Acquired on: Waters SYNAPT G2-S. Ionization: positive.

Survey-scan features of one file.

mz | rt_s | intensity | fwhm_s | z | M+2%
279.8641 | 292 | 7.7e2 | 153 | - | -
124.9562 | 292 | 7.4e2 | 101 | - | -
215.8883 | 292 | 6.7e2 | 32 | - | -
381.0785 | 292 | 5.5e2 | 64 | - | -
206.9474 | 292 | 4.0e2 | 84 | - | -
288.8615 | 292 | 3.6e2 | 80 | - | -
145.9548 | 292 | 3.1e2 | 45 | - | -
313.8816 | 292 | 3.1e2 | 65 | - | -
297.8359 | 292 | 2.9e2 | 53 | - | -
272.8778 | 292 | 2.9e2 | 53 | - | -
295.8352 | 292 | 2.7e2 | 56 | - | -
104.9541 | 292 | 2.5e2 | 121 | - | -
309.9358 | 297 | 1.7e3 | 274 | - | -
111.9683 | 297 | 9.4e2 | 101 | - | -
285.8813 | 297 | 4.1e2 | 104 | - | -
308.8673 | 297 | 3.2e2 | 119 | - | -
239.9555 | 297 | 3.0e2 | 45 | - | -
177.1268 | 301 | 9.9e2 | 16 | - | -
213.8887 | 301 | 7.2e2 | 68 | - | -
185.9273 | 301 | 5.1e2 | 197 | - | -
159.1171 | 301 | 4.8e2 | 28 | - | -
124.0590 | 301 | 3.3e2 | 109 | - | -
287.9126 | 301 | 3.0e2 | 48 | - | -
158.0030 | 301 | 2.6e2 | 28 | - | -
181.9854 | 301 | 2.2e2 | 48 | - | -
193.9165 | 305 | 7.7e2 | 153 | - | -
262.8568 | 305 | 6.2e2 | 84 | - | -
291.8618 | 305 | 6.0e2 | 43 | - | -
199.1803 | 305 | 5.9e2 | 136 | - | -
248.9051 | 305 | 4.1e2 | 40 | - | -
310.9344 | 305 | 3.5e2 | 28 | - | -
389.8112 | 305 | 1.9e2 | 32 | - | -
159.9569 | 309 | 7.6e2 | 23 | - | -
275.8884 | 309 | 5.2e2 | 71 | - | -
375.8503 | 309 | 3.8e2 | 45 | - | -
133.9738 | 309 | 3.6e2 | 53 | - | -
193.9474 | 309 | 3.5e2 | 32 | - | -
138.9809 | 309 | 1.9e2 | 36 | - | -
161.0958 | 314 | 1.7e3 | 20 | - | -
286.9201 | 314 | 1.5e3 | 214 | - | -
223.9067 | 314 | 1.0e3 | 81 | - | -
246.8938 | 314 | 7.9e2 | 136 | - | -
215.8893 | 314 | 7.3e2 | 65 | - | -
357.8400 | 314 | 6.0e2 | 65 | - | -
234.9407 | 314 | 5.8e2 | 23 | - | -
214.9217 | 314 | 5.1e2 | 23 | - | -
152.9220 | 314 | 3.6e2 | 121 | - | -
179.9913 | 314 | 3.4e2 | 45 | - | -
613.3466 | 314 | 2.6e2 | 36 | - | -
392.8136 | 314 | 2.4e2 | 48 | - | -
311.8365 | 314 | 1.7e2 | 36 | - | -
114.9711 | 317 | 1.8e3 | 211 | - | -
188.1019 | 317 | 1.3e3 | 25 | - | -
270.9052 | 317 | 8.9e2 | 80 | - | -
266.9144 | 317 | 7.5e2 | 56 | - | -
699.3741 | 317 | 7.3e2 | 28 | - | -
201.8869 | 317 | 5.9e2 | 149 | - | -
197.9101 | 317 | 5.8e2 | 23 | - | -
273.1692 | 317 | 4.6e2 | 48 | - | -
189.9360 | 317 | 4.3e2 | 36 | - | -
157.0816 | 317 | 3.6e2 | 36 | - | -
193.9313 | 317 | 3.6e2 | 48 | - | -
445.8004 | 317 | 3.1e2 | 41 | - | -
226.9528 | 317 | 2.8e2 | 89 | - | -
195.1213 | 317 | 2.7e2 | 96 | - | -
220.9326 | 317 | 2.6e2 | 28 | - | -
185.8855 | 317 | 2.4e2 | 40 | - | -
311.9360 | 317 | 1.9e2 | 36 | - | -
188.9376 | 321 | 7.1e2 | 169 | - | -
241.8819 | 321 | 6.4e2 | 25 | - | -
210.9292 | 321 | 4.1e2 | 25 | - | -
119.9574 | 321 | 3.2e2 | 61 | - | -
339.8305 | 321 | 3.2e2 | 33 | - | -
169.9132 | 321 | 2.4e2 | 48 | - | -
189.9446 | 321 | 2.3e2 | 33 | - | -
179.9177 | 325 | 1.0e3 | 48 | - | -
242.8914 | 325 | 6.7e2 | 69 | - | -
291.8577 | 325 | 6.1e2 | 48 | - | -
225.9102 | 325 | 5.4e2 | 80 | - | -
331.8840 | 325 | 5.3e2 | 64 | - | -
288.9203 | 325 | 4.9e2 | 73 | - | -
402.8069 | 325 | 3.6e2 | 28 | - | -
149.9266 | 325 | 3.4e2 | 129 | - | -
258.8869 | 325 | 3.4e2 | 53 | - | -
263.8715 | 325 | 1.8e2 | 25 | - | -
181.9325 | 329 | 1.9e3 | 239 | - | -
237.9354 | 329 | 6.9e2 | 141 | - | -
243.8979 | 329 | 3.5e2 | 126 | - | -
310.9392 | 329 | 3.5e2 | 20 | - | -
194.9283 | 329 | 3.3e2 | 49 | - | -
168.9256 | 329 | 3.2e2 | 28 | - | -
212.8804 | 329 | 2.8e2 | 32 | - | -
260.8877 | 329 | 2.3e2 | 53 | - | -
361.1809 | 333 | 1.7e3 | 32 | - | -
435.2183 | 333 | 1.4e3 | 16 | - | -
307.8598 | 333 | 7.7e2 | 104 | - | -
192.9307 | 333 | 6.7e2 | 41 | - | -
282.2193 | 333 | 4.0e2 | 23 | - | -
171.0996 | 333 | 3.8e2 | 109 | - | -
396.7908 | 333 | 3.1e2 | 113 | - | -
